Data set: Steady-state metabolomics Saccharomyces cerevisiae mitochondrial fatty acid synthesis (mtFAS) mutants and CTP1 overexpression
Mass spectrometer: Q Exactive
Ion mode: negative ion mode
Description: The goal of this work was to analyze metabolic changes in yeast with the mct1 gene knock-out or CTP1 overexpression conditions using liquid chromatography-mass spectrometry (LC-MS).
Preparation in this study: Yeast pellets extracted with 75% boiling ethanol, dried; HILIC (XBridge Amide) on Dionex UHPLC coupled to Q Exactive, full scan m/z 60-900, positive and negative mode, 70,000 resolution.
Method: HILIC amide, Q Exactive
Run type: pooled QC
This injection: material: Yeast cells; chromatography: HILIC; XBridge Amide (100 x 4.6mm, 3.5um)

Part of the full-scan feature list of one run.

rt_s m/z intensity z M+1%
257 122.040 9.5e5 - -
258 92.928 4.1e6 - -
259 731.028 2.2e6 - -
260 82.041 4.2e6 - -
261 94.925 3.1e6 - -
262 251.079 5.2e6 1 8
262 247.014 3.0e6 - -
262 132.868 1.2e6 - -
262 137.987 1.2e6 - -
262 82.030 3.0e6 - -
263 192.034 6.0e6 1 12
263 135.895 4.9e6 - -
263 134.899 3.8e6 - -
264 197.808 1.9e6 - -
264 121.028 3.3e6 - -
264 82.041 4.4e6 - -
264 130.029 1.2e6 - -
264 145.016 1.2e6 - -
264 91.013 9.4e5 - -
266 82.030 4.6e6 - -
266 168.032 1.1e6 - -
266 114.010 1.1e6 - -
266 556.318 5.3e6 1 30
266 529.289 1.3e6 - -
266 530.283 1.3e6 - -
266 92.928 2.7e6 - -
267 528.287 4.7e6 - -
267 245.061 9.4e5 - -
267 247.014 1.4e6 - -
268 121.028 3.2e6 - -
268 141.021 2.4e6 - -
268 183.042 1.0e6 - -
268 168.032 1.0e6 - -
268 142.016 1.0e6 - -
268 81.046 2.1e6 - -
269 82.030 4.4e6 - -
269 82.041 4.4e6 - -
269 506.325 2.0e6 - -
269 106.045 3.1e6 - -
269 137.892 1.5e6 - -
269 112.986 9.8e5 - -
270 91.034 1.3e6 - -
271 243.064 3.3e6 - -
271 135.895 3.3e6 - -
271 190.037 9.8e5 - -
272 82.041 4.4e6 - -
273 155.037 6.4e6 - -
273 82.030 4.5e6 - -
273 81.046 2.8e6 - -
273 147.040 1.3e6 - -
273 118.045 9.9e5 - -
273 109.005 9.4e5 - -
275 563.347 1.7e6 - -
276 108.021 5.2e6 - -
276 170.047 5.2e6 - -
276 82.041 4.9e6 - -
276 82.030 4.7e6 - -
276 117.021 4.0e6 - -
276 97.005 3.6e6 - -
276 141.021 2.6e6 - -
276 197.058 2.3e6 - -
276 106.037 1.8e6 - -
276 145.016 1.5e6 - -
276 120.061 1.3e6 - -
276 108.034 1.3e6 - -
276 103.018 1.2e6 - -
276 130.029 1.2e6 - -
276 114.010 1.1e6 - -
276 151.026 1.0e6 - -
276 209.058 1.6e6 - -
277 283.264 1.2e6 - -
277 101.000 1.1e6 - -
278 580.362 1.8e6 - -
279 136.892 6.0e6 - -
279 114.056 3.1e6 - -
279 135.895 2.9e6 - -
279 112.986 1.1e6 - -
279 134.047 9.6e5 - -
280 267.109 3.3e6 - -
280 124.015 2.6e6 - -
280 133.016 2.5e6 - -
280 106.005 1.7e6 - -
280 168.032 1.6e6 - -
280 157.016 1.2e6 - -
280 121.016 1.1e6 - -
281 106.045 5.1e6 - -
281 82.030 5.0e6 - -
281 82.041 4.5e6 - -
281 119.049 1.9e6 - -
281 159.031 6.5e6 - -
281 182.047 5.8e6 - -
281 121.028 4.3e6 - -
281 141.021 3.9e6 - -
281 132.040 3.2e6 - -
281 144.021 2.8e6 - -
281 145.016 2.6e6 - -
281 198.042 2.1e6 - -
281 130.029 1.5e6 - -
281 167.037 1.3e6 - -
281 103.018 1.2e6 - -
281 183.031 1.2e6 - -
281 194.047 1.0e6 - -
281 136.015 1.7e6 - -
282 529.289 1.2e6 - -
282 124.056 1.2e6 - -
282 151.099 1.2e6 - -
282 99.020 5.1e6 - -
282 82.041 4.9e6 - -
282 97.005 2.8e6 - -
282 96.009 2.0e6 - -
282 113.000 1.1e6 - -
283 121.028 2.9e6 - -
283 91.034 1.7e6 - -
283 120.061 1.2e6 - -
283 92.029 1.1e6 - -
283 118.044 1.1e6 - -
283 530.283 1.1e6 - -
284 134.047 4.0e6 - -
284 528.286 2.9e6 - -
284 538.315 2.5e6 1 27
284 281.248 1.2e6 - -
285 552.331 4.8e6 1 33
285 255.233 1.3e6 - -
285 292.095 9.8e5 - -
285 91.033 1.2e6 - -
286 82.041 4.2e6 - -
286 82.030 4.0e6 - -
286 170.047 5.8e6 1 10
286 117.021 5.0e6 - -
286 132.021 4.3e6 - -
286 97.005 3.7e6 - -
286 141.021 3.2e6 - -
286 135.020 3.1e6 - -
286 144.021 2.9e6 - -
286 186.042 2.8e6 - -
286 197.058 2.6e6 - -
286 118.005 2.5e6 - -
286 102.010 2.2e6 - -
286 173.066 2.0e6 - -
286 171.031 1.7e6 - -
286 133.016 1.7e6 - -
286 94.005 1.7e6 - -
286 123.032 1.6e6 - -
286 156.032 1.5e6 - -
286 183.031 1.5e6 - -
286 145.040 1.5e6 - -
286 164.066 1.4e6 - -
286 114.010 1.3e6 - -
286 101.000 1.3e6 - -
286 221.058 1.2e6 - -
286 213.053 1.2e6 - -
286 183.043 1.0e6 - -
286 80.002 9.6e5 - -
287 121.028 4.3e6 - -
287 144.044 3.3e6 - -
287 122.056 2.0e6 - -
287 103.018 1.1e6 - -
287 106.047 1.4e6 - -
287 82.030 5.1e6 - -
287 81.046 3.2e6 - -
287 119.049 1.8e6 - -
287 158.060 1.1e6 - -
288 132.034 9.8e5 - -
288 112.986 1.7e6 - -
288 106.045 3.9e6 - -
288 108.034 1.3e6 - -
288 77.014 1.9e6 - -
290 530.283 9.6e5 - -
290 82.030 5.6e6 - -
290 106.045 5.3e6 - -
290 108.021 5.0e6 - -
290 104.026 3.4e6 - -
290 106.046 2.3e6 - -
290 135.057 2.0e6 - -
290 106.005 1.5e6 - -
290 122.040 1.0e6 - -
290 118.045 9.5e5 - -
291 160.016 1.2e6 - -
291 121.005 1.0e6 - -
292 528.287 3.6e6 1 23
292 145.029 9.7e5 - -
293 283.095 9.8e5 - -
293 120.061 1.4e6 - -
293 82.030 5.4e6 - -
293 108.040 3.6e6 - -
293 132.040 3.0e6 - -
293 119.045 2.4e6 - -
293 123.032 1.6e6 - -
293 175.026 1.5e6 - -
293 130.029 1.2e6 - -
293 133.057 1.1e6 - -
293 109.005 1.0e6 - -
293 82.041 4.8e6 - -
293 216.053 1.4e6 - -
293 173.058 1.4e6 - -
293 163.026 1.3e6 - -
293 180.042 1.2e6 - -
293 126.031 1.1e6 - -
295 536.319 2.4e6 - -
295 131.041 3.1e6 - -
